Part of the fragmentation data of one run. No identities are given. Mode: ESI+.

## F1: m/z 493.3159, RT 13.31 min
(493.313,100) | (179.006,9) | (319.798,8) | (318.796,8) | (428.848,8) | (489.816,8) | (491.322,8) | (226.923,7) | (336.804,7) | (205.050,7)

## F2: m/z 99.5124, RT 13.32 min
(97.010,100) | (88.004,82) | (88.999,27) | (98.006,24) | (78.997,11) | (79.996,8)

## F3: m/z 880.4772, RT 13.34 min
(305.982,100) | (880.481,78) | (184.073,21) | (190.908,16) | (246.908,15) | (878.702,12) | (233.180,12) | (247.167,11) | (164.995,10) | (95.087,9)

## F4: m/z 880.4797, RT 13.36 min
(305.982,100) | (880.471,75) | (184.074,37) | (204.027,14) | (284.003,14) | (877.578,14) | (306.977,12) | (115.080,12) | (218.032,11) | (117.089,10)

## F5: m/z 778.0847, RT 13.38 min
(184.073,100) | (693.991,30) | (125.000,15) | (86.096,12) | (736.044,10) | (597.477,4) | (721.478,4) | (146.982,4) | (387.295,4) | (243.946,3)

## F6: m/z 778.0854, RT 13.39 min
(184.073,100) | (693.995,41) | (124.999,12) | (736.035,11) | (774.625,7) | (694.988,6) | (236.960,5) | (575.514,5) | (185.075,5) | (146.982,4)

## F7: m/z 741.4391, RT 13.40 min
(741.436,100) | (603.543,12) | (167.052,10) | (239.091,7) | (185.093,7) | (325.090,6) | (369.339,6) | (469.302,6) | (287.198,6) | (113.060,6)

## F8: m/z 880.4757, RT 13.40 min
(305.980,100) | (880.484,77) | (184.075,69) | (306.986,30) | (325.115,24) | (123.042,23) | (104.108,23) | (283.998,18) | (230.909,17) | (303.994,17)

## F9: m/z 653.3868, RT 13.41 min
(653.387,100) | (632.629,4) | (278.282,4) | (264.270,3) | (334.164,2) | (211.090,2) | (252.268,2) | (564.554,2) | (85.103,2) | (265.278,2)

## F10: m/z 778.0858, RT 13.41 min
(184.073,100) | (693.992,29) | (146.981,9) | (125.001,8) | (575.497,6) | (774.619,6) | (694.993,5) | (185.079,5) | (83.085,5) | (736.047,5)

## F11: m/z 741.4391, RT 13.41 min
(741.442,100) | (184.073,24) | (603.543,14) | (149.045,10) | (605.548,8) | (259.099,7) | (359.162,7) | (633.610,7) | (83.060,6) | (675.383,6)

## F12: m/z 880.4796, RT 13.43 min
(305.980,100) | (880.485,93) | (184.075,33) | (306.981,18) | (267.998,11) | (224.105,10) | (145.104,10) | (206.066,10) | (876.693,9) | (291.154,9)

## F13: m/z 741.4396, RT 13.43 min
(741.439,100) | (184.072,20) | (299.066,15) | (80.950,9) | (604.545,8) | (295.970,8) | (281.052,6) | (250.923,6) | (698.455,6) | (100.049,6)

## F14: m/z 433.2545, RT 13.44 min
(433.260,100) | (184.074,19) | (211.092,17) | (369.810,12) | (160.118,10) | (431.282,9) | (413.275,9) | (180.979,8) | (277.213,8) | (431.358,8)

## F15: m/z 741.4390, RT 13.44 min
(741.438,100) | (603.541,14) | (184.073,13) | (299.064,9) | (365.127,9) | (175.137,8) | (503.102,8) | (359.024,8) | (109.099,6) | (433.286,6)

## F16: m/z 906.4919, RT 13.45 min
(305.984,100) | (906.494,67) | (137.058,31) | (741.425,26) | (742.431,25) | (601.514,23) | (306.980,22) | (284.005,19) | (238.903,18) | (309.126,17)

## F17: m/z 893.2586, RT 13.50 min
(355.072,100) | (371.102,50) | (299.062,49) | (285.007,45) | (359.027,43) | (357.070,32) | (239.092,31) | (429.087,27) | (341.019,25) | (445.117,23)

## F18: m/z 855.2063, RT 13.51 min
(855.215,100) | (371.104,95) | (809.007,72) | (373.096,71) | (299.060,50) | (355.076,50) | (184.079,43) | (810.015,43) | (357.057,42) | (372.103,41)

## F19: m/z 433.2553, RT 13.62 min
(433.257,100) | (267.124,12) | (190.902,11) | (167.060,9) | (295.193,9) | (193.055,8) | (390.766,8) | (233.076,8) | (151.076,8) | (185.077,8)

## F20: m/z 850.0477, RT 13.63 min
(808.001,100) | (850.048,26) | (809.002,19) | (227.924,7) | (675.983,7) | (543.961,6) | (184.073,5) | (245.941,4) | (451.952,4) | (358.935,3)

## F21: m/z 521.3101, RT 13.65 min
(521.308,100) | (299.065,13) | (225.049,7) | (223.063,5) | (409.188,5) | (416.047,4) | (167.054,3) | (518.261,3) | (123.115,3) | (399.184,3)

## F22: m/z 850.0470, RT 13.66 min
(807.999,100) | (809.010,16) | (850.045,16) | (675.987,7) | (563.968,5) | (227.925,4) | (245.935,4) | (184.074,3) | (411.939,3) | (165.945,3)

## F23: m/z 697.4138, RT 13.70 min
(697.411,100) | (190.904,4) | (447.229,4) | (193.079,4) | (378.719,4) | (375.157,3) | (147.119,3) | (333.207,3) | (695.192,3) | (415.203,3)

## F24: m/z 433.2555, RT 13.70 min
(433.257,100) | (184.072,12) | (215.024,9) | (426.302,8) | (353.163,7) | (169.097,7) | (118.979,6) | (431.356,6) | (76.899,6) | (165.132,6)

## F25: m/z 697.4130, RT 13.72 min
(697.412,100) | (190.904,8) | (184.076,7) | (532.074,4) | (322.133,4) | (278.229,3) | (652.564,3) | (649.978,3) | (260.117,3) | (301.988,3)

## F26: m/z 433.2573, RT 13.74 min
(433.251,100) | (184.071,13) | (359.181,12) | (303.918,10) | (165.091,8) | (304.976,7) | (205.878,7) | (327.168,7) | (407.973,7) | (203.040,7)

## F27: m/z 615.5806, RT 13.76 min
(615.582,100) | (184.074,15) | (138.057,14) | (80.948,12) | (612.366,10) | (311.182,10) | (558.018,10) | (151.079,9) | (157.087,9) | (205.992,9)

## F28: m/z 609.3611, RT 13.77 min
(609.364,100) | (340.969,4) | (241.039,3) | (607.578,3) | (310.310,3) | (309.328,3) | (271.151,2) | (327.330,2) | (290.065,2) | (157.115,2)

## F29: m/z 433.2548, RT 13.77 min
(433.258,100) | (431.298,18) | (117.961,13) | (179.065,10) | (288.107,10) | (135.006,9) | (422.294,9) | (197.080,9) | (353.170,9) | (207.139,8)

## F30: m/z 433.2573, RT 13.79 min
(433.260,100) | (415.267,10) | (125.057,9) | (305.117,9) | (147.076,9) | (241.118,8) | (141.094,7) | (123.043,7) | (369.774,7) | (390.288,7)

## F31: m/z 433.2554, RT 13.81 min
(433.255,100) | (99.045,15) | (191.119,12) | (422.998,12) | (90.978,10) | (80.949,10) | (263.063,9) | (189.051,9) | (184.083,9) | (90.947,8)

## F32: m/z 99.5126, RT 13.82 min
(97.010,100) | (88.005,58) | (79.000,16) | (98.009,10) | (93.997,7) | (93.002,6) | (91.983,5) | (89.041,4) | (89.071,3)

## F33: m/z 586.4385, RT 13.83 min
(586.442,100) | (474.310,99) | (362.187,69) | (530.382,64) | (418.258,42) | (419.247,36) | (475.288,21) | (438.781,17) | (251.085,16) | (476.314,15)

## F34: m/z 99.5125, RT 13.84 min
(97.010,100) | (88.005,41) | (78.998,15) | (89.004,13) | (79.999,11) | (98.001,10)

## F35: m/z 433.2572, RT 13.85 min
(433.259,100) | (184.073,19) | (209.087,17) | (339.307,12) | (431.219,12) | (274.000,11) | (157.099,11) | (350.208,9) | (80.950,9) | (175.031,8)

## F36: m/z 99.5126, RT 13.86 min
(97.011,100) | (88.004,88) | (98.007,29) | (79.000,25) | (96.973,9) | (91.002,6) | (89.005,6)

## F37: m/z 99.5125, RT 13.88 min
(97.010,100) | (88.004,61) | (98.008,24) | (78.999,18) | (93.002,6) | (89.001,5) | (76.933,5)

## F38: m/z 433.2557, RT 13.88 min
(433.260,100) | (209.079,34) | (123.042,30) | (137.062,28) | (155.069,20) | (167.069,19) | (201.966,18) | (82.942,17) | (267.122,17) | (414.055,17)

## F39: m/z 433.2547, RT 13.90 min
(433.257,100) | (184.076,23) | (239.112,9) | (257.258,9) | (431.162,9) | (251.129,8) | (124.998,8) | (404.994,8) | (267.026,8) | (383.297,8)

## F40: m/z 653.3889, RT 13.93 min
(653.386,100) | (264.270,26) | (633.642,11) | (632.632,9) | (282.276,5) | (614.618,5) | (283.287,4) | (581.290,4) | (252.278,3) | (229.043,3)

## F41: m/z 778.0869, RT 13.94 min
(184.073,100) | (693.992,52) | (146.985,13) | (736.039,13) | (185.072,10) | (694.999,7) | (125.001,7) | (562.971,6) | (721.483,6) | (778.093,5)

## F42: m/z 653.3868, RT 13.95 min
(653.389,100) | (264.266,35) | (632.630,17) | (633.639,11) | (614.639,5) | (634.640,5) | (252.269,4) | (282.304,4) | (190.900,3) | (651.367,3)

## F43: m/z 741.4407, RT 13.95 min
(741.438,100) | (149.044,12) | (184.074,8) | (604.542,8) | (281.052,7) | (359.033,6) | (272.275,6) | (299.066,6) | (85.103,6) | (227.129,5)

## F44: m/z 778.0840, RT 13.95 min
(184.074,100) | (693.992,29) | (124.999,13) | (575.501,10) | (736.042,8) | (185.074,7) | (491.101,6) | (146.987,6) | (429.947,6) | (694.996,6)

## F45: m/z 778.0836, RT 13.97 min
(184.073,100) | (693.996,28) | (693.949,11) | (736.034,8) | (317.939,8) | (774.651,7) | (340.946,6) | (406.751,6) | (774.607,6) | (359.259,5)

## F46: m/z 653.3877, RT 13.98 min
(653.388,100) | (264.270,16) | (632.634,10) | (633.634,7) | (282.281,5) | (265.273,5) | (614.623,4) | (634.642,4) | (252.270,3) | (651.355,3)

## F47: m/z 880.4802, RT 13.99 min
(305.980,100) | (184.073,23) | (104.106,17) | (877.502,15) | (303.985,12) | (877.691,11) | (164.988,11) | (445.074,11) | (590.355,11) | (878.678,11)

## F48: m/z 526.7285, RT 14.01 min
(190.903,100) | (191.900,12) | (208.906,10) | (523.313,9) | (524.224,9) | (524.331,9) | (268.264,9) | (123.043,8) | (209.075,8) | (218.880,8)

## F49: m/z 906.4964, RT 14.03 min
(305.979,100) | (283.025,37) | (104.107,31) | (763.480,21) | (224.058,18) | (524.309,18) | (686.677,18) | (86.098,17) | (285.813,17) | (281.130,17)

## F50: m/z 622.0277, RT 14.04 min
(622.030,100) | (540.011,14) | (455.985,6) | (477.991,6) | (619.377,5) | (190.902,5) | (237.246,5) | (475.997,4) | (225.931,4) | (620.413,4)

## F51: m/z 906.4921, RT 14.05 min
(305.985,100) | (906.490,44) | (283.017,28) | (237.112,26) | (355.070,26) | (278.103,23) | (700.002,22) | (602.522,21) | (429.227,20) | (86.097,19)

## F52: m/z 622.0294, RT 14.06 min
(622.029,100) | (540.007,11) | (619.402,6) | (558.022,5) | (190.903,5) | (228.913,5) | (287.946,4) | (541.002,4) | (246.919,4) | (477.992,4)

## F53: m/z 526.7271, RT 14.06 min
(190.902,100) | (208.915,21) | (80.948,16) | (524.524,15) | (523.512,14) | (474.229,13) | (191.905,12) | (327.103,12) | (359.225,10) | (438.971,10)

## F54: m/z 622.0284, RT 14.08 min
(622.028,100) | (540.002,10) | (190.905,7) | (619.413,6) | (455.984,5) | (558.016,5) | (227.931,4) | (477.990,4) | (246.918,4) | (351.962,4)

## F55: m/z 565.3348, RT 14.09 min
(565.335,100) | (282.281,18) | (310.312,14) | (309.332,5) | (281.294,5) | (311.321,3) | (563.349,3) | (330.849,2) | (184.071,2) | (563.289,2)

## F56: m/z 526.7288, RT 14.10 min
(190.901,100) | (465.724,17) | (181.110,14) | (193.004,13) | (188.910,13) | (111.082,12) | (207.135,12) | (361.135,12) | (144.975,12) | (345.691,11)

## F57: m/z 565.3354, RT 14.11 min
(565.335,100) | (310.312,20) | (282.282,7) | (299.307,6) | (311.316,5) | (309.327,4) | (281.290,4) | (534.432,3) | (528.386,2) | (328.340,2)

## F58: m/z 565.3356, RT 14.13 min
(565.335,100) | (310.312,20) | (282.277,15) | (281.298,4) | (309.326,4) | (563.324,3) | (453.214,3) | (209.078,2) | (190.901,2) | (411.004,2)

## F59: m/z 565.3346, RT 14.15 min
(565.337,100) | (282.280,13) | (310.312,13) | (283.279,5) | (281.294,4) | (563.272,4) | (299.305,3) | (309.328,3) | (195.094,2) | (563.310,2)

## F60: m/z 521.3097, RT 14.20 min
(521.309,100) | (299.063,10) | (190.901,8) | (223.065,5) | (225.045,4) | (281.055,3) | (503.105,3) | (297.083,2) | (265.018,2) | (195.095,2)

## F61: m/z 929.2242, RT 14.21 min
(929.224,100) | (447.115,43) | (184.075,38) | (299.064,33) | (359.034,30) | (371.110,30) | (445.119,29) | (780.533,23) | (355.072,22) | (759.570,21)

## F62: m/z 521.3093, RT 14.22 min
(521.310,100) | (190.902,10) | (299.062,8) | (223.064,7) | (300.065,4) | (225.043,3) | (211.100,3) | (167.055,3) | (519.297,3) | (181.080,2)

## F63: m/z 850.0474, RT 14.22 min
(808.001,100) | (809.010,29) | (850.051,16) | (184.078,12) | (675.983,11) | (190.897,5) | (206.910,4) | (447.983,4) | (345.145,4) | (582.244,4)

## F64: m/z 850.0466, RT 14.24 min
(808.000,100) | (809.009,12) | (184.073,11) | (850.058,8) | (675.977,8) | (320.924,7) | (655.972,5) | (198.865,5) | (431.090,5) | (811.028,5)

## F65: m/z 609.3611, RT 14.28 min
(609.362,100) | (607.420,3) | (227.093,2) | (606.495,2) | (564.311,2) | (169.047,2) | (243.083,2) | (375.155,2) | (268.995,2) | (271.114,2)

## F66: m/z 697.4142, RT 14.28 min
(697.413,100) | (184.068,3) | (190.902,3) | (191.904,3) | (121.098,3) | (371.101,2) | (80.947,2) | (358.809,2) | (361.165,2) | (634.932,2)

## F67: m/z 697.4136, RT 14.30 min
(697.411,100) | (190.902,10) | (271.151,5) | (126.065,4) | (385.189,3) | (155.032,3) | (182.141,3) | (95.081,3) | (155.074,3) | (448.225,3)

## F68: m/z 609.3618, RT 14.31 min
(609.362,100) | (181.088,3) | (606.560,2) | (123.042,2) | (229.103,2) | (271.945,2) | (606.411,2) | (201.014,2) | (393.819,2) | (184.076,2)

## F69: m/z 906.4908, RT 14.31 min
(305.977,100) | (906.504,96) | (735.481,31) | (214.051,28) | (230.048,21) | (267.007,21) | (567.286,20) | (904.529,20) | (227.135,20) | (319.944,20)

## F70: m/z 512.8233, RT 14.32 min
(510.320,100) | (381.797,98) | (219.175,87) | (180.073,82) | (184.890,80) | (190.897,72) | (470.002,71) | (229.060,69) | (123.072,66) | (202.874,64)

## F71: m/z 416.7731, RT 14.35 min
(80.947,100) | (82.947,26) | (137.056,15) | (403.777,13) | (415.192,13) | (185.897,12) | (154.087,10) | (182.992,10) | (267.090,9) | (123.047,9)

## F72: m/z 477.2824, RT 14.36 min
(477.283,100) | (80.947,15) | (123.042,5) | (140.905,5) | (140.070,4) | (190.894,3) | (111.080,3) | (111.117,3) | (131.001,2) | (475.335,2)

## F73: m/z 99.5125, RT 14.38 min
(97.009,100) | (88.003,37) | (98.008,24) | (78.998,14) | (89.001,5)

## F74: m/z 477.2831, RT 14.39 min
(477.283,100) | (80.948,17) | (306.818,6) | (307.104,5) | (190.898,5) | (365.167,5) | (475.272,4) | (474.208,4) | (213.075,3) | (110.104,3)

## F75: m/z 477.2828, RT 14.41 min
(477.282,100) | (80.949,10) | (138.905,6) | (308.813,5) | (475.330,4) | (380.185,4) | (190.907,4) | (306.818,3) | (275.089,3) | (192.908,3)

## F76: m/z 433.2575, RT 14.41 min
(433.256,100) | (190.903,24) | (289.126,12) | (80.948,9) | (184.075,8) | (149.135,7) | (221.115,7) | (236.245,6) | (109.070,6) | (125.063,6)

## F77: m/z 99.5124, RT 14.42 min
(97.010,100) | (88.004,98) | (98.002,14) | (76.935,6) | (84.946,4)

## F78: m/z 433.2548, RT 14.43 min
(433.256,100) | (271.122,7) | (229.110,6) | (294.158,5) | (431.234,5) | (242.846,5) | (297.101,5) | (321.921,5) | (377.111,5) | (267.119,5)

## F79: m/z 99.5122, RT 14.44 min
(97.009,100) | (88.004,40) | (98.009,22) | (89.002,13) | (79.001,10) | (87.943,8) | (76.935,7) | (79.998,5) | (93.998,4) | (83.994,2)

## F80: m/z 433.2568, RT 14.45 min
(433.255,100) | (80.949,13) | (424.294,10) | (431.205,9) | (181.050,8) | (176.963,8) | (315.064,8) | (90.974,8) | (184.071,8) | (182.087,8)

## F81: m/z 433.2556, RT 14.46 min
(433.256,100) | (135.006,9) | (175.035,8) | (280.906,8) | (115.075,7) | (184.051,7) | (425.789,7) | (431.352,7) | (374.169,7) | (96.920,6)

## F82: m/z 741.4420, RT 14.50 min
(741.441,100) | (184.070,18) | (196.867,8) | (419.341,7) | (155.033,6) | (225.045,6) | (368.144,6) | (670.409,6) | (547.786,6) | (373.930,5)

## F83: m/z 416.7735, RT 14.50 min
(80.948,100) | (293.159,14) | (286.823,14) | (297.154,14) | (357.152,13) | (289.106,12) | (274.959,11) | (213.112,11) | (399.217,11) | (147.003,11)

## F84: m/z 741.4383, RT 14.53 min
(741.436,100) | (184.072,19) | (633.424,5) | (425.265,5) | (127.111,5) | (461.666,4) | (207.153,4) | (399.199,4) | (97.068,4) | (335.183,4)

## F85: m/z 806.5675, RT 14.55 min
(806.564,100) | (184.074,89) | (146.983,35) | (623.507,21) | (747.498,17) | (803.600,14) | (185.075,11) | (86.097,9) | (804.564,9) | (624.497,7)

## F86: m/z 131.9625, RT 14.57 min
(121.965,100) | (106.015,39) | (107.015,27) | (86.098,26) | (88.003,26) | (97.003,19) | (103.953,18) | (114.958,17) | (87.100,16) | (115.963,15)

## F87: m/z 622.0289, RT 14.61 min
(622.031,100) | (282.279,15) | (619.396,15) | (80.950,14) | (540.001,13) | (309.948,11) | (537.545,9) | (288.831,9) | (560.534,9) | (458.676,8)

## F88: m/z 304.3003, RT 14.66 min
(304.302,100) | (91.055,25) | (212.238,24) | (302.308,8) | (90.976,7) | (80.948,5) | (92.059,4) | (213.232,3) | (245.028,3) | (157.858,3)

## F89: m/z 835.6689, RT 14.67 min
(835.661,100) | (652.598,88) | (146.982,77) | (184.075,36) | (653.603,31) | (832.591,30) | (184.891,21) | (86.093,19) | (226.951,17) | (158.963,15)

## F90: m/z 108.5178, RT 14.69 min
(106.015,100) | (97.010,80) | (88.004,64) | (98.014,25) | (89.004,20) | (107.015,20) | (79.997,10) | (86.010,9) | (90.939,8) | (87.005,8)

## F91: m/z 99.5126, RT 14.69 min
(97.010,100) | (88.005,54) | (98.008,28) | (89.002,21) | (79.000,13) | (83.996,7) | (93.002,4) | (79.998,3)

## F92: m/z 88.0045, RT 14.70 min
(88.004,100) | (78.999,11) | (83.995,10) | (76.932,7) | (84.995,7)

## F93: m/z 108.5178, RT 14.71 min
(97.009,100) | (98.013,98) | (106.015,65) | (88.005,64) | (87.005,36) | (77.999,15) | (96.011,14) | (79.000,12) | (98.056,10) | (77.943,9)

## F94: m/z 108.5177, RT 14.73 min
(98.014,100) | (88.005,62) | (97.010,59) | (87.005,59) | (106.014,45) | (107.015,22) | (96.009,18) | (105.013,12) | (89.003,11) | (99.947,9)

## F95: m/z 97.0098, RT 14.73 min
(97.010,100) | (88.004,50) | (85.006,19) | (79.000,13) | (77.998,11) | (87.004,10) | (94.029,9)

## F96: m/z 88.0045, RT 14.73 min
(88.005,100) | (78.999,22) | (78.002,10) | (85.025,9) | (84.943,8) | (79.998,7) | (86.007,7) | (84.002,7) | (75.946,4)

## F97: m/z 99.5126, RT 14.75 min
(97.010,100) | (88.005,53) | (98.008,24) | (89.002,14) | (78.999,8) | (87.004,5) | (83.997,3) | (96.010,3) | (79.997,3)

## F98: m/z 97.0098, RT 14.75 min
(97.009,100) | (87.004,51) | (95.012,40) | (86.008,20) | (94.012,18) | (78.997,18) | (88.002,18) | (83.996,13) | (78.929,12) | (77.930,9)

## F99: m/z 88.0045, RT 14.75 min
(88.006,100) | (78.001,22) | (79.997,20) | (81.940,19) | (76.004,19) | (78.999,18) | (85.008,16) | (76.934,14) | (86.007,13)

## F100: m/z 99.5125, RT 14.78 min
(97.010,100) | (88.005,60) | (87.004,41) | (96.009,39) | (98.007,20) | (89.004,14) | (78.999,11) | (83.997,10) | (78.000,6)

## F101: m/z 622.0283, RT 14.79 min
(622.030,100) | (540.007,15) | (393.968,8) | (227.928,6) | (415.974,5) | (329.955,5) | (477.988,5) | (413.978,4) | (558.013,4) | (311.946,4)

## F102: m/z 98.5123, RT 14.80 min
(87.005,100) | (96.009,72) | (97.010,39) | (88.004,32) | (77.999,19) | (88.024,7) | (85.024,5) | (95.011,4) | (86.008,3) | (78.999,3)

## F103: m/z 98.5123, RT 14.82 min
(87.004,100) | (96.010,80) | (97.010,32) | (77.999,20) | (88.004,12) | (82.996,6) | (86.008,5) | (95.013,3) | (96.034,2) | (79.000,2)

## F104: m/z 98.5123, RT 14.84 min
(87.005,100) | (96.010,81) | (77.999,13) | (97.010,11) | (88.005,9) | (86.006,3) | (90.947,3) | (82.996,3) | (95.012,3) | (85.023,2)

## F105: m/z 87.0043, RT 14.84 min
(87.005,100) | (74.977,25)

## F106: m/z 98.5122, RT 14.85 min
(87.004,100) | (96.010,93) | (77.999,18) | (97.010,11) | (82.996,5) | (88.005,4) | (86.006,4) | (95.012,2)

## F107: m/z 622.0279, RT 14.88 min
(622.030,100) | (540.001,10) | (267.946,6) | (274.935,4) | (269.939,4) | (477.991,4) | (287.945,4) | (558.015,3) | (210.918,3) | (311.944,3)

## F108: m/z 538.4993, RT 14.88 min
(498.494,100) | (507.498,70) | (250.911,41) | (336.809,30) | (254.885,28) | (247.929,25) | (227.927,23) | (507.995,22) | (453.908,21) | (424.704,19)

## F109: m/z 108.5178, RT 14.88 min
(87.004,100) | (96.010,70) | (77.999,15) | (86.007,12) | (105.014,8) | (95.012,7) | (98.014,4) | (82.997,4) | (104.018,2) | (77.002,2)

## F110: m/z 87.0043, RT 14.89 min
(87.004,100) | (74.993,83) | (74.977,56)

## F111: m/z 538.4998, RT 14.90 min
(507.498,100) | (498.492,49) | (365.828,14) | (489.799,13) | (516.495,13) | (247.933,10) | (498.744,9) | (190.874,9) | (250.946,9) | (498.987,8)

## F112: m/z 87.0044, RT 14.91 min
(87.004,100) | (81.999,20) | (85.023,20) | (81.938,17) | (83.013,8)

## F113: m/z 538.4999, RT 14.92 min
(498.492,100) | (507.502,78) | (499.003,39) | (507.999,31) | (469.750,29) | (208.884,27) | (174.897,25) | (495.782,23) | (409.801,22) | (461.746,21)

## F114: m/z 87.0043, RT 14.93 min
(87.004,100) | (79.000,14) | (85.009,11) | (76.017,10) | (85.019,10) | (82.996,7)

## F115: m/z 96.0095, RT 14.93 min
(86.006,100) | (87.006,28) | (87.026,12) | (90.948,11) | (89.947,8)

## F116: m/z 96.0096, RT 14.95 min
(87.004,100) | (96.010,45) | (77.999,26) | (86.006,10) | (81.938,6) | (82.998,3)

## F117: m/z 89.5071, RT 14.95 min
(87.004,100) | (77.999,21) | (86.006,15) | (81.938,14) | (88.005,9) | (79.020,3) | (76.932,3) | (82.998,2)

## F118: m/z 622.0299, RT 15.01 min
(622.028,100) | (245.933,13) | (254.924,6) | (247.934,6) | (393.968,6) | (269.938,5) | (289.943,5) | (475.988,4) | (243.943,4) | (292.923,4)

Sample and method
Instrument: maXis 4G
Run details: run type: blank
Dataset: Nobel twin study blood plasma
